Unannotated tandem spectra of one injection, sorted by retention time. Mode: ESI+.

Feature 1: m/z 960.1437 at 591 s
above 50% of base peak | 960.1471
below 15% | 87.0435, 203.1278, 226.9519, 243.9420, 420.8868, 625.8683, 656.7777, 683.4498, 705.4462, 763.4690, 878.5937, 907.6014, 908.1263, 914.1443, 930.6410, 931.1260, 936.6481, 937.1443, 937.6510, 938.1448, 957.1725, 957.3187, 957.6695, 957.8884, 957.9808, 958.1704, 958.6208

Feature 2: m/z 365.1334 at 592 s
above 50% of base peak | 365.1373
15-50% | 90.9770, 158.9621, 226.9525
below 15% | 90.9561, 91.9796, 142.0497, 151.0947, 158.9250, 161.0177, 163.0740, 173.0166, 197.9785, 230.9859, 243.0957, 252.8725, 298.9601, 316.9791, 319.1960, 349.1056, 349.2004, 363.1445, 363.1779, 363.2462

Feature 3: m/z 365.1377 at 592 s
above 50% of base peak | 365.1358
15-50% | 90.9766, 226.9506
below 15% | 101.0729, 129.9867, 158.9636, 161.0213, 162.9977, 163.0804, 164.0785, 166.9247, 184.8853, 227.9556, 228.9572, 230.9809, 231.0842, 252.8745, 285.2512, 298.9782, 313.8183, 320.8442, 362.2577, 363.1837, 363.2407

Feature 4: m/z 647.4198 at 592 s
above 50% of base peak | 647.4270
15-50% | 337.1030
below 15% | 99.0816, 117.0974, 158.9583, 175.0329, 186.1213, 226.9486, 316.2036, 377.0896, 389.2530, 412.9352, 554.8878, 609.2195, 626.9127, 632.0940, 632.4133, 633.8514

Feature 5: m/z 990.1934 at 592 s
above 50% of base peak | 990.1861
15-50% | 226.9498, 959.6395, 960.1443, 960.6476, 961.1761, 961.6649, 988.6737
below 15% | 117.0882, 243.9444, 252.8739, 344.8831, 362.9315, 430.9247, 478.8443, 498.9021, 503.2938, 564.8429, 622.3272, 783.8905, 902.0867, 937.1555, 947.4514, 962.1699, 986.6798, 987.2079, 988.1544, 988.2263

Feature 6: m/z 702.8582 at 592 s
above 50% of base peak | 226.9517
15-50% | 158.9650, 362.9292, 430.9119, 698.9521, 699.4819, 699.9637
below 15% | 200.9510, 216.9228, 227.9586, 228.9510, 294.9443, 298.9776, 307.0763, 365.1292, 412.8987, 498.9060, 504.8385, 566.8898, 648.1157, 648.7784, 666.4658, 699.0240, 699.4130, 700.4901, 700.7652, 700.7997, 701.1198

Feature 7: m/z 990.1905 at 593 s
above 50% of base peak | 990.1888
15-50% | 226.9490, 959.6393, 960.1357, 960.6564, 988.6800
below 15% | 141.9776, 177.0146, 216.9261, 243.9399, 362.9297, 427.3170, 430.9151, 493.4406, 549.0109, 566.8907, 634.8860, 651.8629, 958.9968, 961.1675, 961.2368, 961.6285, 962.1633, 965.6541, 982.3125, 986.1898, 988.1735, 988.2230

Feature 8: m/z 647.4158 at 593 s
above 50% of base peak | 337.1029
15-50% | 87.0432, 158.9629, 186.1230, 226.9463, 640.6894, 644.4879, 645.4144
below 15% | 286.8658, 408.9570, 417.2535, 447.2870, 467.9944, 545.0673, 573.4258, 591.3641, 592.0997, 621.4204

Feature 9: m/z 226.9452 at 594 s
above 50% of base peak | 90.9763
15-50% | 158.9635
below 15% | 88.0786, 108.9868, 122.9842

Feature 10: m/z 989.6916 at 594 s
above 50% of base peak | 989.6853
15-50% | 226.9511, 959.6389, 960.1518
below 15% | 90.9747, 158.9640, 216.9220, 230.9723, 243.9469, 294.9381, 362.9297, 389.2521, 408.8465, 430.9066, 478.9127, 545.3884, 547.0924, 583.8820, 719.8444, 786.5235, 819.7808, 836.2295, 937.1381, 959.7034, 960.6458, 961.1505, 987.1984, 987.6827

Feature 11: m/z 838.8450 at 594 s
above 50% of base peak | 226.9510
15-50% | 362.9236, 430.9142, 566.8886, 702.8583
below 15% | 90.9760, 158.9630, 177.0089, 247.8310, 267.1795, 294.9456, 350.2251, 364.9134, 438.2761, 496.5910, 498.8955, 530.8327, 540.8649, 634.8684, 771.8668, 783.8862, 807.4822, 835.4966, 835.5822, 836.2564, 836.5508, 836.8669, 837.0109

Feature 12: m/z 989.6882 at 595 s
above 50% of base peak | 989.6922
15-50% | 226.9505
below 15% | 158.9632, 235.0533, 243.9480, 284.1598, 294.9488, 298.9681, 371.2395, 411.1048, 420.9206, 430.9117, 436.9229, 487.9232, 498.8917, 739.9744, 872.7070, 908.1041, 959.6238, 960.1454, 960.6604, 961.1595, 965.6534, 967.1566, 987.0139, 987.2090, 987.6880, 987.7227

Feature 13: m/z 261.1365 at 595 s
above 50% of base peak | 90.9720, 123.0433, 128.1062, 136.0984, 189.0777, 203.0360, 206.1155, 221.7564, 244.1717, 245.1485
15-50% | 237.0637

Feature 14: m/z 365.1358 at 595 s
above 50% of base peak | 365.1350
15-50% | 90.9759, 226.9493
below 15% | 108.9861, 129.9870, 151.1081, 158.9635, 161.0165, 164.0023, 184.8889, 227.9599, 236.0756, 237.9675, 243.0987, 244.9810, 252.8561, 252.8828, 296.9865, 298.9706, 313.9100, 345.2847, 362.1311, 362.2431, 363.1650, 363.2441

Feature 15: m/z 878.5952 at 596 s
above 50% of base peak | 878.5983
15-50% | 158.9652, 226.9497, 362.9261
below 15% | 99.0789, 157.1232, 200.9490, 227.9531, 265.9662, 343.2161, 368.3683, 508.3094, 575.1100, 624.7911, 709.0182, 836.0690, 843.5601, 855.5822, 855.8882, 856.0928, 856.6204, 860.2722, 860.5776, 871.2880, 874.5940, 875.5880, 875.9217, 876.6010

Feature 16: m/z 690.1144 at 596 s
above 50% of base peak | 667.4555, 667.7866, 668.1198
15-50% | 226.9473, 668.4828, 687.4537, 687.5024
below 15% | 84.0946, 101.0959, 216.9231, 245.0837, 355.1950, 365.1292, 420.8768, 457.9480, 554.3787, 584.4123, 603.4351, 620.3071, 633.6653, 642.0143, 668.7985, 686.4360, 686.7828, 687.1052, 687.1385, 687.7966

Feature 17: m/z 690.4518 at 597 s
above 50% of base peak | 667.4524, 667.7877
15-50% | 226.9505, 666.7731, 668.1263, 668.4672
below 15% | 158.9628, 216.9153, 218.9128, 284.9587, 293.1936, 337.0988, 370.2432, 378.9613, 420.8750, 495.8200, 556.8535, 579.2303, 592.0547, 662.4557, 668.7959, 668.9607, 669.1267, 686.7762, 686.8080, 687.1546, 687.4756, 690.4460

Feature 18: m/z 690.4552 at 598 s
above 50% of base peak | 667.7916, 668.1220
15-50% | 226.9500, 667.4499, 668.4604
below 15% | 90.9710, 158.9640, 216.9229, 252.9705, 283.0919, 420.8549, 430.9178, 609.0887, 643.4301, 644.4294, 645.8317, 662.5175, 662.5698, 666.7744, 667.1209, 667.9958, 668.8173, 672.7921, 686.4584, 686.8043, 687.1460, 687.2285, 687.4393

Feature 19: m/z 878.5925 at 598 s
above 50% of base peak | 878.5936
15-50% | 226.9506
below 15% | 158.9592, 298.9718, 336.9342, 345.2206, 401.8540, 411.2557, 638.3898, 746.8851, 803.5346, 826.5937, 844.0834, 850.0558, 855.5864, 856.1037, 858.0809, 860.2321, 860.9005, 861.2605, 867.7877, 871.5291, 874.6013, 874.8745, 875.0938, 875.9066, 876.1035, 876.1538

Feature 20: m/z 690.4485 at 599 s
above 50% of base peak | 667.4542, 667.7880, 668.1227, 668.4619
15-50% | 226.9511, 666.7810, 667.1022
below 15% | 90.9758, 107.9669, 158.9618, 185.8920, 284.8057, 285.1132, 322.1942, 341.0475, 352.8089, 352.8971, 382.2486, 420.8839, 430.9141, 487.8326, 611.7458, 633.6207, 668.7926, 668.8661, 687.0999, 687.4276, 687.4669

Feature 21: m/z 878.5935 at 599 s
above 50% of base peak | 878.5980
15-50% | 226.9523
below 15% | 158.9596, 158.9763, 205.0806, 216.9233, 430.9085, 444.7869, 608.8912, 667.1349, 668.1164, 777.7021, 843.5643, 844.0692, 844.5594, 855.5851, 856.0895, 856.5865, 860.9114, 864.3292, 871.1997, 874.5852, 874.8720, 875.1034, 875.6013, 876.1071, 876.1472, 876.6580

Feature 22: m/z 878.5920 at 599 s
above 50% of base peak | 878.5892
15-50% | 226.9507
below 15% | 122.0976, 158.9639, 193.1404, 198.1274, 200.9495, 201.0028, 256.9576, 302.8627, 362.9243, 430.9123, 472.9141, 622.4963, 657.3920, 797.5623, 829.1298, 843.5406, 844.0477, 844.5595, 849.5718, 855.5849, 856.0785, 874.6014, 875.5980, 875.8149, 875.9129, 876.1240

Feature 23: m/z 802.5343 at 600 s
above 50% of base peak | 226.9484, 802.5385
15-50% | 430.9137, 498.8983
below 15% | 90.9750, 158.9640, 200.9529, 227.9558, 294.9306, 313.2046, 362.9312, 578.9734, 635.9010, 669.1310, 738.7245, 759.5103, 773.6094, 783.5316, 784.2032, 785.3158, 790.9603, 798.5493, 799.4998, 799.5651, 800.0402, 800.3018, 800.4899, 800.5574

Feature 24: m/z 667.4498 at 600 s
above 50% of base peak | 667.4513
below 15% | 81.0311, 87.0442, 99.0801, 158.9612, 186.1194, 206.1338, 215.1464, 226.9488, 247.8289, 267.1800, 273.1843, 302.2057, 325.2160, 362.9226, 430.9131, 447.2882, 660.4690, 664.4431, 665.1234, 665.8089

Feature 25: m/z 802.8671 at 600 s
above 50% of base peak | 226.9487, 802.8640
15-50% | 158.9622, 362.9239, 430.9141, 498.8962
below 15% | 81.0285, 177.0257, 291.9711, 294.9320, 430.8514, 499.9000, 531.8232, 566.8808, 668.1324, 739.8394, 779.0549, 783.1836, 783.5430, 783.8674, 784.5292, 785.9317, 786.4930, 792.0462, 800.5522, 800.6936, 801.0404, 801.2276

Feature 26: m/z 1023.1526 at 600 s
above 50% of base peak | 988.6518, 989.1594, 989.6702, 990.1862
15-50% | 226.9525, 362.9339, 365.1356, 430.9076, 966.1484, 990.6874, 991.1730, 991.7089, 1018.6667
below 15% | 158.9635, 208.8875, 334.8565, 352.8949, 420.8878, 447.8942, 570.9431, 702.8503, 966.6486, 988.5524, 989.3243, 990.0265, 991.5515, 991.6655, 1019.2167

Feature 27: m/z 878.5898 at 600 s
above 50% of base peak | 878.5950
15-50% | 226.9497, 856.0967
below 15% | 158.9650, 200.9503, 217.1047, 243.9381, 319.2020, 362.9257, 643.4678, 703.4623, 746.8877, 783.5247, 827.0638, 833.1374, 843.5453, 844.0369, 845.5912, 855.5518, 862.3013, 863.1834, 874.6055, 875.0702, 875.2375, 875.5190, 876.1201, 876.6003, 876.6396

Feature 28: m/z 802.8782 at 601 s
above 50% of base peak | 226.9478, 802.8696
15-50% | 158.9626, 362.9337, 430.9122, 498.8978, 783.8624, 800.0328
below 15% | 309.0316, 310.8853, 402.9490, 431.9107, 431.9468, 566.8834, 661.6691, 712.4758, 759.5166, 773.5155, 777.1271, 778.5295, 783.5453, 783.9088, 787.8899, 794.5983, 798.4029, 799.5214, 800.4695, 800.5385

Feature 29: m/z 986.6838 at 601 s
above 50% of base peak | 226.9510, 430.9152, 965.6606, 966.1549, 986.6740
15-50% | 87.0443, 158.9624, 184.8888, 215.1443, 216.9242, 242.9224, 324.8752, 362.9245, 498.9091, 505.3307, 545.2000, 651.8715, 786.5400, 795.5416, 835.5901, 902.1085, 908.1147, 943.1566, 945.6331, 959.6432, 966.6463, 967.1661

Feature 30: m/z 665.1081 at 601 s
above 50% of base peak | 226.9482
15-50% | 90.9734, 157.1215, 158.9619, 200.1232, 244.1645, 247.8309, 297.2051, 325.2220, 331.2032, 362.9203, 389.2502, 429.2823, 430.9167, 438.2852, 447.2810, 505.3351, 563.3814, 662.3148, 663.4365
below 15% | 390.2498

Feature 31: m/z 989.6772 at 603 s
above 50% of base peak | 989.6808
below 15% | 87.0425, 158.9657, 184.8875, 226.9509, 362.9163, 430.9238, 447.8908, 556.8881, 563.3760, 677.4312, 679.4747, 719.8451, 737.4984, 902.0887, 942.6460, 959.6227, 960.1314, 965.6608, 966.1606, 966.6721, 967.1795, 986.1808, 986.2764, 986.6823, 987.1998, 987.5873, 987.7107

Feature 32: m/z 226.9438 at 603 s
above 50% of base peak | 90.9760
15-50% | 158.9617
below 15% | 83.0497, 91.9781, 144.1027, 156.1428, 159.9620, 176.9824, 184.2104, 185.2058, 202.9978, 226.9469

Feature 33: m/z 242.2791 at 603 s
above 50% of base peak | 242.2825
below 15% | 85.0991, 153.1127, 158.9580, 224.1258, 240.2001

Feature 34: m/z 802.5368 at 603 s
above 50% of base peak | 226.9505, 802.5367
15-50% | 90.9755, 158.9636, 362.9227, 430.9094, 498.8936
below 15% | 87.0419, 189.0064, 393.2320, 566.8981, 598.8700, 634.8551, 677.4429, 764.0932, 772.0062, 783.1677, 783.8503, 784.2281, 784.5292, 787.5250, 797.6624, 798.5276, 799.5378, 800.0490, 800.5365, 800.8936, 801.0365

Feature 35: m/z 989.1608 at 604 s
above 50% of base peak | 989.1600
below 15% | 87.0440, 139.0755, 158.9633, 226.9526, 362.9217, 430.9134, 444.2600, 445.2494, 447.3011, 447.9068, 563.3699, 819.8655, 853.5853, 903.2133, 936.6137, 937.6470, 944.6867, 963.0153, 963.7371, 965.6601, 966.1586, 966.6544, 981.0661, 986.1773, 986.6828, 987.1887, 987.6063

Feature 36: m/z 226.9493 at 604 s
above 50% of base peak | 90.9763
15-50% | 158.9623
below 15% | 83.0499, 87.9773, 90.9423, 91.9791, 94.9374, 127.9750, 142.1261, 142.1630, 157.9940, 158.9235, 159.1213, 159.9680, 167.1793, 226.9493

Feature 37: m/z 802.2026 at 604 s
above 50% of base peak | 158.9630, 226.9503, 430.9101, 802.2007
15-50% | 90.9767, 362.9277, 498.8979, 783.5315, 800.5397
below 15% | 117.0906, 200.9478, 226.9065, 430.8612, 498.8559, 515.3416, 539.3470, 545.3502, 634.8925, 666.5974, 667.5221, 668.1367, 754.8231, 782.8411, 784.2026, 787.2010, 798.5415, 799.5335, 800.1562

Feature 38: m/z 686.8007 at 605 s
above 50% of base peak | 667.4517, 667.7901, 686.8005
15-50% | 226.9502, 666.7787, 668.1133, 668.4492
below 15% | 216.9226, 230.0890, 252.8796, 275.1115, 293.0515, 362.9254, 365.1411, 467.3000, 619.3909, 621.4498, 667.1208, 667.7311, 669.7233, 683.2825, 683.4009, 683.4374, 684.4643

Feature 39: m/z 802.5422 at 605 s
above 50% of base peak | 226.9502, 802.5327
15-50% | 158.9638, 430.9109, 498.9022, 566.8901
below 15% | 90.9753, 137.1149, 200.9510, 203.1210, 227.9578, 294.9324, 326.9388, 362.9229, 431.9053, 528.9042, 597.3703, 634.8751, 667.4498, 686.8139, 780.5207, 783.1826, 783.8624, 787.5968, 798.5223, 799.5465, 800.5276, 800.8845

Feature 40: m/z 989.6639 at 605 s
above 50% of base peak | 226.9498
15-50% | 158.9644, 362.9236, 430.9129, 937.1543, 959.6441, 965.6573, 966.1553, 966.6791, 986.1937, 986.6864, 987.1935, 987.6832, 987.9236
below 15% | 243.9361, 268.9581, 437.1952, 488.8062, 563.3685, 634.8860, 651.8574, 682.7840, 793.5396, 838.8225, 894.6304, 901.6211, 919.5517, 923.0178

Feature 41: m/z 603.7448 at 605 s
above 50% of base peak | 162.9945, 226.9501, 603.7458
15-50% | 158.9601, 227.9439, 243.9452, 319.2156, 352.9160, 539.7277, 558.7687, 601.5247, 601.5674
below 15% | 200.9557, 247.1088, 265.9611, 337.1093, 346.9510, 349.1854, 357.1695, 365.1269, 401.0763, 479.0643, 515.9174, 572.9104, 597.0216, 600.9290, 601.4930, 601.9261

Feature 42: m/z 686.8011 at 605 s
above 50% of base peak | 667.4553, 686.8008
15-50% | 667.7828, 668.1263, 668.4599
below 15% | 121.9761, 158.9637, 226.9491, 252.8738, 325.2168, 362.9265, 379.9114, 447.8998, 619.4055, 638.3326, 660.9464, 666.7785, 667.0979, 667.2418, 667.4059, 670.0520, 683.4462, 684.6171, 684.7808, 684.8643, 684.9728

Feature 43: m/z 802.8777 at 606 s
above 50% of base peak | 226.9510, 802.8735
15-50% | 158.9605, 362.9272, 430.9069, 498.9015
below 15% | 90.9774, 243.9411, 257.0282, 457.2661, 473.2848, 481.3008, 499.9101, 528.8564, 566.8834, 596.9725, 610.8565, 778.0300, 783.5217, 783.8660, 784.8562, 787.2039, 799.5320, 800.0336, 800.5350, 800.8790, 801.0353, 801.2177

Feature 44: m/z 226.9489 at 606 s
above 50% of base peak | 90.9763
15-50% | 158.9619
below 15% | 83.0884, 92.9768, 158.9081, 226.9505

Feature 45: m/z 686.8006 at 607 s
above 50% of base peak | 686.8021
15-50% | 667.4549
below 15% | 80.9475, 90.9747, 175.1355, 218.9292, 226.9471, 245.1015, 294.9645, 312.0144, 352.8941, 354.8896, 371.2438, 389.2531, 448.3080, 616.5582, 666.7720, 667.0990, 667.7997, 668.1259, 668.4617, 669.1500, 683.4251, 683.6965, 684.4555, 684.4975

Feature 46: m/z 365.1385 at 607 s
above 50% of base peak | 365.1345
15-50% | 90.9758, 158.9626, 226.9495
below 15% | 91.9803, 130.9969, 161.0884, 161.1839, 162.9941, 184.8967, 227.9458, 228.9286, 228.9514, 236.7606, 243.1035, 252.8713, 268.2520, 296.1215, 296.9896, 305.0432, 320.8687, 321.9194, 333.8431, 363.1806, 363.2433

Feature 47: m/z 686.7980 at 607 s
above 50% of base peak | 686.8000
below 15% | 158.9665, 175.1311, 198.1307, 226.9509, 336.7314, 343.9082, 362.9223, 430.8821, 430.9110, 441.3048, 498.8861, 515.8939, 647.6523, 667.0978, 667.4620, 667.6979, 667.7905, 668.1251, 668.7927, 671.1021, 679.7916, 683.4383, 684.4650, 684.9606, 685.1530

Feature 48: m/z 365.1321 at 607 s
above 50% of base peak | 365.1349
15-50% | 90.9752, 158.9637, 226.9504
below 15% | 108.9786, 159.0013, 159.0999, 161.0117, 176.9698, 185.8941, 199.9789, 227.9538, 231.0732, 243.1046, 252.8313, 285.2951, 297.9247, 297.9608, 298.9707, 322.9704, 362.1894, 363.1751, 363.2392

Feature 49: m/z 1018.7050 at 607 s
above 50% of base peak | 226.9493, 1018.7039
15-50% | 989.1705, 990.1953
below 15% | 90.9755, 158.9604, 200.9488, 216.9224, 218.9234, 243.9341, 256.9617, 311.1164, 337.1077, 351.0878, 430.9107, 634.9097, 827.5834, 894.6856, 931.1095, 988.6400, 988.6749, 989.6864, 990.6993, 991.1506, 995.1647, 1015.7026, 1016.2279, 1016.7328

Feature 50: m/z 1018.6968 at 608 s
above 50% of base peak | 1018.6959
15-50% | 158.9644, 226.9502
below 15% | 87.0426, 181.0895, 200.9572, 206.0159, 294.9267, 337.1023, 352.9170, 498.9102, 563.3668, 702.8623, 988.6461, 988.6896, 989.1472, 989.6979, 990.1864, 990.7012, 994.6736, 995.1605, 997.2042, 1011.3566, 1015.7513, 1016.0913, 1016.2070, 1016.7136, 1016.8671

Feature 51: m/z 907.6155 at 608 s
above 50% of base peak | 226.9500, 907.6172
15-50% | 158.9637, 362.9265, 430.9069, 498.8982, 566.8994, 634.8682, 702.8529, 863.5648, 885.1063, 903.6335
below 15% | 162.9971, 200.9505, 285.1811, 302.9819, 363.9255, 431.9161, 635.0375, 635.8782, 770.8466, 804.2600, 812.5503, 872.5701, 873.5598, 881.3698, 886.1697, 887.5604

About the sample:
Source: Homo sapiens
Instrument: maXis
Sample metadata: material: feces
Title: Danone fermentation study
